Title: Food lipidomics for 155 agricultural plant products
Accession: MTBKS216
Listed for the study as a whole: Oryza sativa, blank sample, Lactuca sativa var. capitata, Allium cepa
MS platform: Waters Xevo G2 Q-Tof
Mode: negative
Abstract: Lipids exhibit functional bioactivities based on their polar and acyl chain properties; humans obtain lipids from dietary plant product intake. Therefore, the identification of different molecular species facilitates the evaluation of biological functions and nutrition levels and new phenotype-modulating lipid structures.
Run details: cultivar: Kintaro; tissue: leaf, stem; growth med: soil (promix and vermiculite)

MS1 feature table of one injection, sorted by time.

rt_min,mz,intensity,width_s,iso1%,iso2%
0.05,263.889,5.1e2,2,-,-
0.05,144.880,2.3e2,1,-,-
0.05,110.038,2.2e2,2,-,-
0.06,206.972,3.1e2,2,-,-
0.06,148.053,2.0e2,3,-,-
0.07,100.934,4.8e2,3,-,-
0.07,322.709,2.4e2,2,-,-
0.09,303.939,3.1e2,2,-,-
0.09,261.892,4.8e2,4,-,-
0.09,199.804,4.3e2,2,-,-
0.09,257.817,5.4e2,3,-,-
0.09,178.976,2.3e2,2,-,-
0.10,341.051,2.2e2,2,-,-
0.11,127.051,2.7e2,2,-,-
0.11,134.868,2.1e2,3,-,-
0.11,324.708,2.1e2,2,-,-
0.11,144.879,2.2e2,3,-,-
0.12,123.054,4.2e2,2,-,-
0.12,339.923,2.1e2,4,-,-
0.12,210.948,3.6e2,2,-,-
0.12,322.716,3.1e2,2,-,-
0.12,100.938,2.0e2,2,-,-
0.13,187.858,2.6e2,2,-,-
0.13,143.869,2.0e2,5,-,-
0.14,137.008,3.0e2,3,-,-
0.14,132.867,2.7e2,4,-,-
0.14,263.887,2.2e2,3,-,-
0.14,134.864,2.2e2,3,-,-
0.14,180.842,5.7e2,3,-,-
0.14,100.929,3.2e2,2,-,-
0.14,160.844,3.1e2,4,-,-
0.15,127.872,3.7e2,3,-,-
0.15,160.840,3.2e2,3,-,-
0.15,162.835,2.8e2,5,-,-
0.15,144.925,2.2e2,5,-,-
0.15,224.824,2.3e2,2,-,-
0.16,322.718,4.1e2,4,-,-
0.16,142.883,2.5e2,3,-,-
0.16,217.855,2.1e2,3,-,-
0.17,305.939,3.4e2,2,-,-
0.17,223.844,3.0e2,1,-,-
0.17,320.720,2.2e2,6,-,-
0.17,148.050,2.5e2,2,-,-
0.18,121.039,2.1e2,3,-,-
0.18,243.901,3.2e2,5,-,-
0.18,162.842,2.5e2,4,-,-
0.19,303.937,3.7e2,2,-,-
0.19,299.871,1.9e2,3,-,-
0.19,195.811,6.4e2,2,-,-
0.19,187.860,3.2e2,3,-,-
0.19,206.968,2.1e2,3,-,-
0.20,210.947,3.4e2,2,-,-
0.20,199.807,3.3e2,1,-,-
0.20,132.869,2.3e2,1,-,-
0.20,106.046,2.2e2,2,-,-
0.20,324.714,2.1e2,3,-,-
0.21,125.875,2.9e2,1,-,-
0.22,137.010,2.7e2,9,-,-
0.24,144.881,5.0e2,8,-,-
0.25,785.201,7.6e2,8,55,-
0.25,383.173,6.3e2,7,-,-
0.25,793.141,5.5e2,7,-,-
0.25,758.189,4.9e2,6,-,-
0.25,369.591,4.6e2,7,-,-
0.25,356.107,3.9e2,7,-,-
0.25,815.213,2.1e2,7,-,-
0.29,174.955,4.9e2,7,-,-
0.29,161.023,4.5e2,8,-,-
0.33,198.055,5.0e2,8,-,-
0.33,818.185,3.7e2,9,-,-
0.34,171.103,3.5e2,4,-,-
0.36,719.365,3.0e2,7,-,-
0.37,561.308,4.4e2,3,-,-
0.38,758.359,5.7e2,4,-,-
0.39,897.213,3.3e2,2,-,-
0.39,594.303,2.4e2,3,-,-
0.39,106.043,2.2e2,18,-,-
0.41,182.922,5.9e2,3,-,-
0.41,146.939,5.5e2,3,-,-
0.41,210.949,3.7e2,4,-,-
0.42,206.972,6.9e2,4,-,-
0.42,132.869,4.8e2,5,-,-
0.42,178.981,4.6e2,3,-,-
0.43,102.948,5.2e2,2,-,-
0.43,216.877,2.4e2,2,-,-
0.43,322.711,4.1e2,6,-,-
0.44,107.023,2.8e2,2,-,-
0.45,210.951,4.5e2,7,-,-
0.45,187.860,3.8e2,3,-,-
0.45,125.873,2.6e2,3,-,-
0.45,299.007,2.0e2,3,-,-
0.45,617.345,2.0e2,2,-,-
0.45,607.358,3.1e2,3,-,-
0.45,162.839,2.1e2,3,-,-
0.45,141.868,2.1e2,6,-,-
0.46,622.330,3.6e2,2,-,-
0.47,221.843,5.8e2,6,-,-
0.47,684.168,4.2e2,3,-,-
0.47,622.322,3.7e2,4,-,-
0.47,134.986,2.4e2,6,-,-
0.48,136.050,2.8e2,1,-,-
0.48,178.976,4.0e2,7,-,-
0.48,107.026,2.7e2,1,-,-
0.49,132.869,3.9e2,2,-,-
0.49,137.010,2.7e2,6,-,-
0.49,341.046,4.5e2,3,-,-
0.50,197.809,4.3e2,3,-,-
0.50,717.312,2.7e2,2,-,-
0.50,134.864,2.6e2,1,-,-
0.50,150.071,2.3e2,2,-,-
0.50,160.843,2.2e2,6,-,-
0.50,621.312,7.5e2,5,-,-
0.50,210.948,3.6e2,8,-,-
0.50,142.881,3.2e2,2,-,-
0.50,757.188,2.8e2,2,-,-
0.51,341.093,2.0e2,3,-,-
0.51,199.804,1.9e2,4,-,-
0.51,771.182,7.6e2,7,-,-
0.51,682.179,3.3e2,3,-,-
0.52,341.052,2.7e2,2,-,-
0.52,243.901,3.3e2,1,-,-
0.52,158.976,4.8e2,5,-,-
0.52,195.815,3.0e2,2,-,-
0.52,107.025,2.0e2,2,-,-
0.53,756.185,5.7e2,5,-,-
0.53,322.715,3.4e2,3,-,-
0.54,223.839,4.0e2,2,-,-
0.54,121.038,3.5e2,2,-,-
0.54,189.858,5.1e2,2,-,-
0.54,263.889,3.5e2,2,-,-
0.54,134.037,2.4e2,2,-,-
0.55,239.065,2.0e2,2,-,-
0.55,125.872,2.3e2,1,-,-
0.55,106.041,4.9e2,2,-,-
0.56,620.316,4.0e2,1,-,-
0.56,769.171,5.4e2,1,-,-
0.57,144.882,2.7e2,3,-,-
0.57,261.900,2.4e2,2,-,-
0.57,160.843,4.4e2,2,-,-
0.57,771.170,6.4e2,3,-,-
0.57,322.712,2.4e2,3,-,-
0.58,243.900,2.2e2,3,-,-
0.59,100.929,5.4e2,2,-,-
0.59,199.807,3.5e2,7,-,-
0.59,769.172,3.8e2,1,-,-
0.59,299.007,2.3e2,2,-,-
0.60,772.191,3.4e2,3,-,-
0.60,322.722,2.9e2,2,-,-
0.60,178.979,2.6e2,6,-,-
0.60,121.043,2.0e2,2,-,-
0.61,195.811,5.1e2,3,-,-
0.62,137.007,2.4e2,6,-,-
0.62,147.058,2.2e2,2,-,-
0.62,162.839,2.4e2,5,-,-
0.63,255.822,5.0e2,11,-,-
0.63,132.872,2.3e2,2,-,-
0.63,263.882,2.6e2,2,-,-
0.64,669.455,2.3e2,5,-,-
0.64,305.935,2.3e2,4,-,-
0.64,199.803,3.6e2,4,-,-
0.64,144.926,2.2e2,2,-,-
0.65,755.194,5.6e2,2,-,-
0.65,320.717,3.2e2,3,-,-
0.65,309.210,2.3e2,3,-,-
0.65,341.057,2.5e2,2,-,-
0.65,137.010,2.4e2,2,-,-
0.66,161.848,3.0e2,2,-,-
0.66,218.876,1.9e2,3,-,-
0.67,187.862,3.6e2,1,-,-
0.67,772.174,2.0e2,4,-,-
0.67,136.052,3.2e2,2,-,-
0.67,341.912,2.1e2,5,-,-
0.67,261.893,3.6e2,3,-,-
0.68,109.040,7.5e2,4,-,-
0.68,189.861,3.2e2,3,-,-
0.68,256.953,2.3e2,4,-,-
0.68,187.859,2.2e2,2,-,-
0.69,255.826,4.8e2,5,-,-
0.69,309.078,2.8e2,2,-,-
0.69,771.182,6.7e2,5,-,-
0.69,210.948,5.2e2,3,-,-
0.70,293.175,4.6e2,2,-,-
0.70,197.807,7.0e2,7,-,-
0.70,320.719,3.2e2,2,-,-
0.70,178.974,2.6e2,3,-,-
0.71,162.835,2.6e2,3,-,-
0.71,125.874,3.4e2,2,-,-
0.71,299.867,3.0e2,1,-,-
0.71,144.925,2.8e2,4,-,-
0.72,755.195,6.8e2,4,-,-
0.72,206.973,3.6e2,2,-,-
0.72,121.039,2.4e2,2,-,-
0.72,187.863,2.4e2,2,-,-
0.72,137.008,2.0e2,2,-,-
0.72,100.933,7.0e2,7,-,-
0.72,305.935,3.3e2,2,-,-
0.72,309.203,2.6e2,4,-,-
0.73,199.805,3.5e2,2,-,-
0.73,771.174,5.6e2,2,-,-
0.73,341.051,3.3e2,2,-,-
0.74,195.813,5.7e2,4,-,-
0.74,180.839,5.6e2,7,-,-
0.74,160.843,5.3e2,2,-,-
0.74,293.177,3.8e2,2,-,-
0.74,756.204,2.4e2,2,-,-
0.74,257.822,7.1e2,3,-,-
0.74,162.839,4.5e2,4,-,-
0.74,136.051,4.5e2,2,-,-
0.74,141.867,2.8e2,2,-,-
0.74,158.974,2.2e2,5,-,-
0.75,669.455,2.1e2,2,-,-
0.75,206.969,2.0e2,2,-,-
0.76,243.898,2.1e2,2,-,-
0.77,259.820,2.3e2,2,-,-
0.77,223.841,2.2e2,3,-,-
0.77,771.165,3.5e2,2,-,-
0.77,320.718,6.5e2,3,-,-
0.78,127.870,2.4e2,3,-,-
0.78,255.820,4.8e2,2,-,-
0.78,137.009,2.3e2,3,-,-
0.79,210.948,4.9e2,4,-,-
0.79,146.965,3.1e2,1,-,-
0.80,158.977,4.2e2,1,-,-
0.80,189.859,2.8e2,1,-,-
0.80,168.886,2.3e2,2,-,-
0.80,162.842,2.1e2,2,-,-
0.81,187.861,3.4e2,4,-,-
0.81,107.022,2.0e2,3,-,-
0.81,299.865,4.1e2,2,-,-
0.81,671.462,2.9e2,2,-,-
0.81,341.047,2.1e2,5,-,-
0.82,178.979,3.3e2,1,-,-
0.82,322.714,4.1e2,2,-,-
0.84,187.867,2.5e2,2,-,-
0.85,195.811,7.8e2,4,-,-
0.85,221.845,7.6e2,9,-,-
0.85,100.933,7.1e2,2,-,-
0.85,263.889,3.7e2,1,-,-
0.85,144.883,2.8e2,4,-,-
0.85,146.940,2.6e2,2,-,-
0.86,177.846,3.3e2,2,-,-
0.86,199.806,5.0e2,2,-,-
0.86,255.824,5.0e2,8,-,-
0.86,771.186,3.0e2,2,-,-
0.86,106.043,2.6e2,2,-,-
0.87,141.869,3.2e2,2,-,-
0.87,261.892,3.9e2,4,-,-
0.88,322.718,4.3e2,2,-,-
0.89,107.023,3.9e2,2,-,-
0.89,136.054,2.2e2,2,-,-
0.90,755.184,3.5e2,4,-,-
0.90,221.841,5.4e2,2,-,-
0.90,158.976,3.7e2,2,-,-
0.91,255.820,5.3e2,3,-,-
0.91,210.948,3.2e2,1,-,-
0.92,187.861,3.4e2,1,-,-
0.92,107.024,2.5e2,3,-,-
0.92,291.198,2.2e2,1,-,-
0.92,261.897,3.6e2,5,-,-
0.92,144.882,2.3e2,2,-,-
0.92,318.716,2.0e2,3,-,-
0.93,322.717,2.6e2,2,-,-
0.93,263.891,2.8e2,4,-,-
0.93,265.146,2.3e2,2,-,-
0.94,178.977,2.5e2,2,-,-
0.94,221.845,7.6e2,4,-,-
0.95,669.435,2.5e2,1,-,-
0.95,259.816,2.0e2,2,-,-
0.95,220.846,2.6e2,2,-,-
0.97,195.810,6.9e2,7,-,-
0.97,162.843,2.4e2,1,-,-
0.98,303.940,4.1e2,2,-,-
0.98,180.840,5.1e2,4,-,-
0.98,255.826,5.0e2,2,-,-
0.98,210.950,3.6e2,4,-,-
0.98,137.008,2.6e2,3,-,-
0.99,199.806,5.2e2,6,-,-
0.99,206.973,2.9e2,1,-,-
0.99,221.840,6.4e2,2,-,-
1.00,243.898,3.5e2,2,-,-
1.00,125.872,2.5e2,6,-,-
1.00,162.837,2.2e2,3,-,-
1.00,187.861,2.1e2,5,-,-
1.01,341.908,2.9e2,2,-,-
1.01,671.476,2.0e2,4,-,-
1.01,223.837,2.0e2,2,-,-
1.02,265.149,2.7e2,2,-,-
1.02,144.922,2.6e2,3,-,-
1.02,299.864,4.1e2,5,-,-
1.02,297.871,2.9e2,5,-,-
1.03,221.844,7.4e2,2,-,-
1.03,201.802,3.0e2,2,-,-
1.03,339.918,3.1e2,3,-,-
1.04,132.864,4.6e2,1,-,-
1.04,320.716,3.1e2,5,-,-
1.04,255.820,3.0e2,2,-,-
1.04,206.972,2.0e2,3,-,-
1.05,322.719,3.0e2,3,-,-
1.05,121.039,2.3e2,3,-,-
1.06,261.892,6.7e2,1,-,-
1.06,771.170,3.6e2,2,-,-
1.06,243.901,3.3e2,3,-,-
1.07,199.804,6.3e2,3,-,-
1.07,263.888,2.2e2,2,-,-
1.08,146.962,2.6e2,1,-,-
1.08,669.440,3.8e2,3,-,-
1.09,255.817,4.7e2,2,-,-
1.09,160.841,4.6e2,2,-,-
1.09,257.816,5.6e2,3,-,-
1.09,223.843,2.7e2,3,-,-
1.10,137.008,2.0e2,4,-,-
1.10,671.453,3.7e2,2,-,-
1.10,771.183,3.4e2,3,-,-
1.10,187.857,2.0e2,2,-,-
1.11,217.850,2.0e2,2,-,-
1.11,320.724,3.8e2,3,-,-
1.12,755.190,5.2e2,2,-,-
1.12,158.972,2.8e2,3,-,-
1.12,322.718,3.3e2,3,-,-
1.12,277.182,3.0e2,2,-,-
1.13,322.712,3.3e2,4,-,-
1.13,121.036,3.0e2,1,-,-
1.13,210.953,2.7e2,2,-,-
1.13,341.911,1.9e2,2,-,-
1.14,261.891,3.3e2,2,-,-
1.14,222.828,2.3e2,3,-,-
1.14,320.718,4.7e2,4,-,-
1.14,144.882,2.4e2,2,-,-
1.14,148.049,2.0e2,3,-,-
1.15,180.840,7.1e2,10,-,-
1.15,162.837,3.5e2,3,-,-
1.15,187.860,2.4e2,2,-,-
1.15,137.005,2.0e2,2,-,-
1.16,324.718,2.0e2,2,-,-
1.16,142.879,2.0e2,3,-,-
1.17,299.863,2.7e2,2,-,-
1.17,178.974,2.1e2,2,-,-
1.17,160.840,4.6e2,1,-,-
1.17,210.947,2.9e2,3,-,-
1.17,125.875,2.2e2,2,-,-
1.18,199.806,4.0e2,4,-,-
1.18,755.182,2.1e2,4,-,-
1.18,322.713,3.2e2,4,-,-
1.19,206.974,2.3e2,3,-,-
1.19,162.840,2.2e2,3,-,-
1.20,158.976,3.7e2,10,-,-
1.20,771.186,2.3e2,3,-,-
1.20,259.816,2.7e2,1,-,-
1.21,210.951,3.6e2,3,-,-
1.22,243.898,5.4e2,1,-,-
1.22,162.836,2.2e2,2,-,-
1.22,148.049,2.1e2,3,-,-
1.22,691.430,2.0e2,2,-,-
1.22,318.718,3.0e2,2,-,-
1.23,669.453,3.9e2,3,-,-
1.23,223.836,3.6e2,2,-,-
1.24,195.808,7.6e2,2,-,-
1.24,721.370,3.0e2,2,-,-
1.24,303.941,3.6e2,2,-,-
1.24,137.012,2.7e2,2,-,-
1.25,223.842,3.1e2,1,-,-
1.25,187.860,2.2e2,5,-,-
1.26,257.819,6.6e2,2,-,-
1.26,263.888,3.3e2,3,-,-
1.26,162.839,3.9e2,4,-,-
1.27,293.218,3.0e2,2,-,-
1.28,123.058,2.3e2,3,-,-
1.28,162.834,2.7e2,2,-,-
1.29,121.038,2.2e2,3,-,-
1.29,210.949,2.1e2,5,-,-
1.29,299.866,2.7e2,3,-,-
1.30,311.169,7.6e2,6,-,-
1.30,562.311,2.5e2,2,-,-
1.30,178.978,2.0e2,2,-,-
1.31,136.052,2.6e2,3,-,-
1.31,160.841,2.6e2,2,-,-
1.31,771.177,2.7e2,1,-,-
1.33,137.009,2.7e2,5,-,-
1.34,206.972,2.0e2,3,-,-
1.34,243.900,3.5e2,2,-,-
1.34,197.808,7.6e2,4,-,-
1.34,210.949,2.3e2,4,-,-
1.35,474.266,6.2e2,3,-,-
1.35,158.973,4.5e2,6,-,-
1.36,259.816,3.1e2,3,-,-
1.37,182.835,2.2e2,2,-,-
1.37,144.923,2.8e2,4,-,-
1.38,474.261,6.2e2,4,-,-
1.38,144.882,3.2e2,5,-,-
1.38,199.805,6.0e2,4,-,-
1.39,106.040,3.4e2,1,-,-
1.39,136.047,2.5e2,3,-,-
1.39,122.038,2.2e2,2,-,-
1.39,222.840,2.2e2,1,-,-
1.40,162.835,3.0e2,3,-,-
1.40,562.315,5.0e2,6,-,-
1.40,297.871,3.2e2,5,-,-
1.40,669.451,2.8e2,2,-,-
1.41,303.937,2.9e2,3,-,-
1.42,320.717,4.2e2,2,-,-
